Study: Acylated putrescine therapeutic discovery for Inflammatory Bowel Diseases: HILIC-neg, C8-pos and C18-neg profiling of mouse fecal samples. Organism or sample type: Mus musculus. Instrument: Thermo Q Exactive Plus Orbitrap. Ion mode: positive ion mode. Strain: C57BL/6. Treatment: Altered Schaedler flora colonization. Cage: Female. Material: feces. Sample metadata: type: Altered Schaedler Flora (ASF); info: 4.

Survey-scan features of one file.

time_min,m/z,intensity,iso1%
4.02,299.162,3.3e6,19
4.02,277.180,2.2e6,18
4.03,302.305,2.1e7,19
4.05,370.295,3.3e6,27
4.05,351.253,1.1e6,-
4.05,279.159,1.3e7,18
4.06,284.222,2.1e6,17
4.06,301.141,3.7e6,17
4.07,426.321,2.3e6,27
4.07,258.279,5.7e6,19
4.07,453.369,1.5e6,33
4.08,249.185,1.6e6,17
4.08,259.190,1.5e6,15
4.10,316.321,1.5e7,21
4.10,746.526,2.3e6,41
4.10,310.201,1.2e6,20
4.13,328.321,4.6e6,23
4.13,396.311,3.3e6,28
4.16,267.172,2.2e6,14
4.16,272.295,1.4e6,18
4.17,372.311,1.9e6,22
4.18,332.331,2.5e6,24
4.19,285.206,1.6e6,16
4.20,332.316,3.0e6,22
4.21,411.301,1.5e6,45
4.22,308.256,1.5e6,20
4.22,286.274,1.1e6,24
4.22,318.300,6.6e6,21
4.22,295.227,4.3e6,19
4.22,277.216,2.6e6,20
4.22,340.282,2.6e6,21
4.23,297.203,5.3e6,15
4.23,257.211,1.4e6,17
4.24,399.251,2.2e7,20
4.24,354.336,2.2e6,25
4.24,310.238,1.4e6,24
4.26,371.326,1.2e6,23
4.27,330.210,2.7e6,18
4.30,304.248,1.6e6,-
4.30,437.374,1.3e6,30
4.32,279.232,4.6e6,19
4.32,395.277,4.5e6,22
4.32,355.284,1.7e6,-
4.32,398.326,1.4e6,24
4.33,330.336,6.6e7,22
4.33,255.232,1.3e6,16
4.33,284.331,1.3e6,24
4.34,440.322,1.4e6,45
4.34,287.221,1.1e6,19
4.37,394.329,1.5e6,24
4.37,372.347,1.3e6,-
4.38,324.288,1.2e6,19
4.39,302.305,1.7e6,20
4.40,286.310,8.4e6,20
4.41,322.272,2.1e7,20
4.41,300.290,1.8e7,20
4.44,424.342,3.7e6,27
4.45,297.242,1.3e6,20
4.47,402.358,3.4e6,27
4.47,281.247,3.3e6,20
4.47,321.240,1.4e6,18
4.48,344.225,2.0e6,20
4.48,299.258,1.3e6,18
4.48,356.352,1.3e7,24
4.48,344.352,1.2e6,21
4.50,284.295,1.4e6,21
4.51,590.426,4.8e6,36
4.51,326.269,2.2e6,21
4.51,546.400,1.0e7,32
4.52,458.348,1.9e7,28
4.52,502.374,1.6e7,29
4.52,414.321,1.6e7,26
4.52,370.295,1.0e7,24
4.53,397.295,2.5e6,25
4.53,228.232,1.4e6,-
4.55,313.274,1.3e6,-
4.56,312.326,1.9e6,21
4.56,237.075,1.2e6,-
4.57,634.453,2.4e6,37
4.57,400.342,1.7e6,26
4.57,678.479,1.3e6,42
4.58,236.072,1.1e7,-
4.60,344.316,3.6e6,22
4.62,251.047,1.3e6,-
4.67,467.313,1.8e6,30
4.67,375.250,1.2e7,23
4.67,353.268,7.2e6,22
4.68,325.235,6.1e7,19
4.68,303.253,3.4e7,19
4.68,285.242,2.7e7,19
4.68,627.480,9.8e6,37
4.68,320.279,4.8e6,21
4.68,341.209,2.0e6,20
4.68,334.295,1.6e6,18
4.68,346.276,1.3e6,21
4.70,520.340,2.5e7,27
4.70,538.317,2.8e6,-
4.70,512.416,1.6e6,32
4.71,283.263,3.4e6,20
4.71,424.363,3.2e6,25
4.71,468.390,3.0e6,29
4.71,542.322,2.1e6,22
4.71,380.337,1.5e6,24
4.75,543.343,6.1e6,35
4.75,502.316,5.5e7,32
4.75,485.290,3.0e7,34
4.75,516.332,7.1e6,32
4.75,528.313,1.9e6,36
4.75,337.201,1.6e6,21
4.75,507.272,5.1e6,36
4.79,358.368,1.2e7,23
4.82,237.075,1.1e6,-
4.86,352.321,3.7e6,24
4.86,374.303,2.0e6,23
4.87,496.340,5.0e7,27
4.87,324.290,5.9e6,22
4.87,518.322,4.9e6,26
4.87,346.271,2.8e6,23
4.88,314.342,1.2e6,24
4.89,454.293,1.4e6,26
4.91,376.318,1.2e6,-
4.95,339.250,3.7e6,22
4.96,393.240,3.9e6,24
4.96,317.268,3.3e6,22
4.96,299.258,2.2e6,21
4.96,420.332,4.6e6,25
4.96,372.311,3.1e7,24
4.96,386.326,6.5e6,27
4.96,421.273,1.2e6,-
4.97,377.266,1.2e8,23
4.97,355.284,8.8e7,23
4.97,263.237,3.2e7,20
4.97,337.274,3.0e7,22
4.97,245.226,9.3e6,19
4.97,739.529,3.8e6,44
4.97,398.307,3.7e6,25
4.97,336.326,2.8e6,23
4.97,734.574,2.3e6,46
4.97,412.322,2.0e6,27
4.98,482.405,1.5e6,27
4.98,533.325,1.3e6,30
4.99,438.379,2.1e6,22
5.00,394.353,1.5e6,23
5.00,403.262,1.2e6,-
5.04,300.290,1.3e6,25
5.04,522.356,1.7e7,29
5.04,544.337,1.4e6,32
5.07,296.258,3.0e6,22
5.07,469.346,1.2e6,30
5.08,256.263,4.0e7,17
5.08,278.245,5.8e6,17
5.08,491.328,1.4e6,28
5.10,236.071,8.8e6,11
5.15,510.356,5.0e7,27
5.15,532.337,4.2e6,26
5.15,566.349,3.3e6,-
5.15,471.345,2.2e6,29
5.18,700.590,1.1e6,47
5.19,362.326,8.9e6,23
5.19,374.307,8.7e6,24
5.19,415.237,2.7e6,-
5.19,480.345,2.2e6,28
5.19,421.253,1.6e6,22
5.19,387.326,1.1e6,-
5.19,727.600,2.5e6,51
5.20,651.536,1.4e6,-
5.21,357.280,1.4e6,-
5.21,438.298,2.3e6,28
5.21,686.574,4.1e7,46
5.21,685.577,1.1e7,-
5.21,348.293,2.3e6,-
5.22,332.308,1.9e6,-
5.22,326.306,1.7e6,-
5.22,762.504,1.3e6,-
5.23,332.271,2.6e6,-
5.24,331.284,2.2e9,20
5.24,313.274,1.3e9,21
5.24,348.311,5.5e8,21
5.24,353.266,3.3e8,20
5.24,683.543,1.3e8,43
5.24,239.237,8.2e7,20
5.24,257.247,3.5e7,18
5.24,691.529,2.5e7,44
5.24,221.226,1.1e7,22
5.24,271.263,9.8e6,27
5.24,690.532,6.1e6,-
5.25,515.396,9.1e6,67
5.25,369.240,6.4e6,28
5.25,680.535,5.6e6,91
5.25,745.514,5.4e6,-
5.25,1037.773,1.6e6,56
5.25,637.305,1.4e6,-
5.25,709.510,1.4e6,-
5.25,654.332,4.4e6,-
5.25,526.314,1.4e6,-
5.25,241.244,1.3e6,-
5.26,746.517,2.2e6,-
5.26,713.511,5.7e6,44
5.26,712.514,1.7e6,-
5.27,759.529,1.8e6,-
